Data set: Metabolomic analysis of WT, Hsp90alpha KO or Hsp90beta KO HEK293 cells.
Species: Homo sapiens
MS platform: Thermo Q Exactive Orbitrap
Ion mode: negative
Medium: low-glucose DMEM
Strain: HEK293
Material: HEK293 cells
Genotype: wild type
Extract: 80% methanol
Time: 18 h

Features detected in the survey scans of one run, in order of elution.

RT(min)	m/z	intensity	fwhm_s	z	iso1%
15.00	135.031	3.9e4	15	-	-
15.00	156.001	3.5e4	166	-	-
15.02	360.971	7.9e4	39	-	-
15.02	485.199	7.6e4	25	-	-
15.02	161.036	7.0e4	264	-	-
15.02	332.960	6.6e4	27	-	-
15.02	458.948	6.0e4	40	-	-
15.02	386.043	5.2e4	14	-	-
15.02	119.039	4.3e4	20	-	-
15.04	130.042	8.8e4	19	-	-
15.04	126.936	3.8e4	16	-	-
15.06	366.991	1.6e5	39	-	-
15.06	464.968	1.1e5	33	-	-
15.06	162.031	7.1e4	296	-	-
15.06	323.146	4.6e4	16	-	-
15.06	211.061	3.7e4	44	-	-
15.06	486.949	3.2e4	19	-	-
15.08	304.061	6.6e4	21	-	-
15.08	434.864	4.6e4	28	-	-
15.10	205.035	1.3e5	15	-	-
15.10	363.071	5.2e4	19	-	-
15.10	375.019	4.4e4	18	-	-
15.10	372.009	4.2e4	24	-	-
15.10	194.989	3.6e4	32	-	-
15.10	213.113	3.5e4	18	-	-
15.10	144.075	3.5e4	23	-	-
15.12	314.905	2.3e5	29	-	-
15.12	373.013	9.6e4	19	1	28
15.12	128.072	3.2e4	140	-	-
15.12	149.036	3.2e4	161	-	-
15.12	187.508	3.1e4	6	-	-
15.15	376.023	1.2e5	24	-	-
15.15	188.056	3.9e4	151	-	-
15.15	176.035	3.7e4	172	-	-
15.15	308.057	3.5e4	115	-	-
15.15	413.139	3.2e4	14	-	-
15.17	227.101	2.5e5	19	1	10
15.17	243.075	1.0e5	18	-	-
15.17	203.057	7.7e4	24	-	-
15.17	122.033	7.1e4	302	-	-
15.17	185.090	4.0e4	15	-	-
15.19	265.057	4.0e5	21	-	-
15.19	412.882	7.0e4	28	-	-
15.19	177.031	3.7e4	147	-	-
15.19	435.204	3.4e4	6	-	-
15.19	193.035	3.2e4	26	-	-
15.19	148.052	3.1e4	94	-	-
15.21	198.918	1.0e5	33	-	-
15.21	183.005	7.9e4	281	-	-
15.21	146.095	7.6e4	18	-	-
15.21	326.061	7.2e4	13	-	-
15.21	385.016	6.8e4	20	-	-
15.21	542.047	6.5e4	11	-	-
15.21	520.065	5.2e4	13	-	-
15.21	154.026	5.1e4	241	-	-
15.21	183.066	3.0e4	6	-	-
15.23	402.056	3.3e5	13	1	14
15.23	444.069	1.2e5	13	-	-
15.23	336.887	1.0e5	25	-	-
15.23	347.060	6.0e4	20	-	-
15.23	424.038	4.8e4	10	-	-
15.25	286.068	1.2e5	11	-	-
15.25	370.020	8.5e4	15	-	-
15.25	156.925	5.9e4	29	-	-
15.25	274.887	4.4e4	24	-	-
15.25	522.014	3.0e4	6	-	-
15.27	134.943	4.5e4	55	-	-
15.27	149.061	3.8e4	160	-	-
15.29	130.042	7.9e4	15	-	-
15.31	170.082	3.5e4	40	-	-
15.31	138.015	3.0e4	9	-	-
15.33	404.053	3.8e4	54	-	-
15.35	641.949	4.5e4	15	-	-
15.35	163.051	3.6e4	160	-	-
15.35	119.025	3.2e4	54	-	-
15.38	386.033	1.1e5	15	-	-
15.38	164.035	6.6e4	291	-	-
15.38	548.982	4.8e4	16	-	-
15.38	273.981	4.5e4	19	-	-
15.38	273.002	3.4e4	16	-	-
15.40	527.000	3.5e5	21	1	19
15.40	442.017	1.9e5	26	-	-
15.40	447.034	1.1e5	24	-	-
15.40	543.966	7.0e4	24	-	-
15.42	524.993	1.2e5	20	1	47
15.42	301.483	6.8e4	20	-	-
15.42	264.952	5.3e4	84	-	-
15.42	303.992	4.1e4	23	-	-
15.42	168.067	4.1e4	181	-	-
15.42	163.004	3.2e4	28	-	-
15.46	305.045	1.1e5	16	-	-
15.46	445.027	4.6e4	24	-	-
15.46	254.913	4.4e4	80	-	-
15.46	444.023	4.1e4	26	-	-
15.48	271.473	7.6e4	21	-	-
15.48	696.104	3.1e4	14	-	-
15.52	391.040	1.3e5	28	-	-
15.52	467.035	5.7e4	25	-	-
15.52	173.112	3.7e4	11	-	-
15.52	519.121	3.4e4	18	-	-
15.52	159.965	3.2e4	33	-	-
15.54	94.981	4.0e4	216	-	-
15.54	413.022	3.7e4	33	-	-
15.54	329.040	3.7e4	16	-	-
15.56	209.081	1.5e5	21	-	-
15.56	156.078	6.9e4	24	-	-
15.56	489.018	4.7e4	25	-	-
15.56	565.155	4.2e4	19	-	-
15.56	181.062	4.0e4	137	-	-
15.56	162.893	3.8e4	29	-	-
15.58	369.058	1.1e5	26	-	-
15.58	375.066	6.5e4	35	-	-
15.58	240.516	6.1e4	14	-	-
15.58	543.170	6.0e4	16	-	-
15.58	211.078	5.5e4	20	-	-
15.58	482.039	4.6e4	18	-	-
15.58	240.871	3.4e4	33	-	-
15.58	160.893	3.1e4	9	-	-
15.58	239.060	3.0e4	55	-	-
15.61	293.063	3.4e5	29	-	-
15.61	130.042	7.3e4	10	-	-
15.61	173.097	5.6e4	16	-	-
15.61	337.111	5.5e4	32	-	-
15.61	404.131	4.9e4	20	-	-
15.61	467.175	4.7e4	15	-	-
15.61	383.193	4.4e4	19	-	-
15.61	155.108	3.7e4	133	-	-
15.61	195.086	3.2e4	18	-	-
15.61	135.030	3.1e4	34	-	-
15.63	347.216	1.4e5	18	-	-
15.63	231.063	1.1e5	24	-	-
15.63	369.198	1.0e5	16	-	-
15.63	173.098	4.8e4	16	-	-
15.63	233.060	4.5e4	25	-	-
15.65	174.102	1.2e5	23	-	-
15.65	445.193	1.1e5	19	-	-
15.65	173.112	4.5e4	14	-	-
15.65	152.083	3.4e4	174	-	-
15.67	390.116	9.2e4	13	-	-
15.69	256.111	4.3e4	24	-	-
15.71	166.034	3.2e4	166	-	-
15.75	267.962	7.6e4	109	-	-
15.75	589.063	6.5e4	14	-	-
15.75	181.045	4.9e4	18	-	-
15.75	119.039	4.5e4	25	-	-
15.77	289.010	1.5e5	16	2	19
15.77	292.020	1.4e5	16	1	22
15.77	402.995	1.2e5	18	-	-
15.77	588.060	7.4e4	15	-	-
15.79	590.067	2.1e5	16	1	11
15.79	584.046	1.3e5	17	-	-
15.79	118.041	7.1e4	32	-	-
15.79	294.528	6.4e4	14	-	-
15.82	376.100	7.4e4	17	-	-
15.82	607.032	3.7e4	13	-	-
15.82	95.976	3.4e4	91	-	-
15.84	582.039	6.4e4	18	1	54
15.84	601.012	4.1e4	18	-	-
15.84	135.030	3.5e4	65	-	-
15.86	130.042	7.0e4	27	-	-
15.88	175.025	4.7e4	30	-	-
15.92	187.120	4.4e4	29	-	-
15.97	126.056	1.7e5	37	-	-
15.97	346.000	7.6e4	24	-	-
15.97	160.044	4.9e4	22	-	-
15.97	119.031	4.2e4	17	-	-
15.97	82.066	3.2e4	19	-	-
15.99	122.025	1.8e5	6	-	-
15.99	270.102	1.3e5	274	-	-
15.99	403.558	5.7e4	15	-	-
15.99	119.039	4.0e4	13	-	-
15.99	226.016	3.6e4	9	-	-
15.99	352.008	3.2e4	17	-	-
15.99	310.978	3.0e4	30	-	-
16.01	270.005	1.7e5	18	-	-
16.01	367.982	1.2e5	19	-	-
16.01	230.013	7.1e4	21	-	-
16.01	465.959	4.2e4	15	-	-
16.03	170.046	1.2e5	65	-	-
16.03	347.949	4.8e4	17	-	-
16.03	362.084	4.5e4	15	-	-
16.03	389.964	4.3e4	19	-	-
16.03	236.040	3.3e4	10	-	-
16.05	233.030	9.3e4	15	-	-
16.05	237.124	6.3e4	281	-	-
16.12	197.895	3.5e4	86	-	-
16.12	408.891	3.4e4	45	-	-
16.12	434.865	3.0e4	20	-	-
16.14	175.036	6.5e4	14	-	-
16.16	196.895	2.7e5	71	-	-
16.16	122.025	2.1e5	10	-	-
16.20	276.936	4.0e4	103	-	-
16.22	198.959	8.0e4	109	-	-
16.22	274.872	3.3e4	39	-	-
16.25	169.098	3.5e4	158	-	-
16.27	174.947	9.1e4	107	-	-
16.27	410.880	4.6e4	67	-	-
16.27	312.903	4.4e4	65	-	-
16.27	330.914	3.4e4	66	-	-
16.29	336.887	9.4e4	70	-	-
